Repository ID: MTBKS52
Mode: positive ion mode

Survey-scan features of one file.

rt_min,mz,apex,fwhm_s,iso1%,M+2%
17.59,539.517,4.4e1,6,-,-
17.59,406.317,3.6e1,9,-,-
17.59,518.464,2.7e1,4,-,-
17.59,171.178,2.7e1,4,-,-
17.59,105.954,2.5e1,3,-,-
17.59,186.145,2.3e1,6,-,-
17.59,243.937,2.1e1,4,-,-
17.59,763.500,1.9e1,6,-,-
17.60,590.551,7.7e1,3,-,-
17.60,107.964,1.8e1,5,-,-
17.61,421.321,4.2e1,7,-,-
17.61,612.528,3.7e1,7,-,-
17.61,523.491,2.8e1,4,-,-
17.61,102.124,2.5e1,6,-,-
17.61,673.876,4.0e1,4,-,-
17.61,702.674,3.5e1,8,-,-
17.61,663.452,2.9e1,11,-,-
17.61,679.637,2.3e1,4,-,-
17.61,707.690,1.8e1,4,-,-
17.62,651.636,4.1e1,6,-,-
17.62,809.834,3.7e1,4,-,-
17.62,577.524,3.6e1,5,-,-
17.63,642.592,3.8e1,5,-,-
17.63,563.528,3.8e1,5,-,-
17.63,1006.728,3.5e1,6,-,-
17.63,787.813,2.6e1,5,-,-
17.63,583.857,2.5e1,5,-,-
17.64,974.787,8.2e1,3,-,-
17.64,741.853,4.9e1,6,-,-
17.64,802.778,4.9e1,6,-,-
17.64,541.539,3.3e1,5,-,-
17.64,627.544,2.6e1,3,-,-
17.64,907.789,2.5e1,6,-,-
17.64,855.815,2.4e1,5,-,-
17.64,710.648,2.3e1,4,-,-
17.65,1110.757,6.3e1,6,-,-
17.65,498.496,4.3e1,7,-,-
17.65,734.773,4.1e1,6,-,-
17.65,1246.719,3.8e1,4,-,-
17.65,1074.704,3.0e1,7,-,-
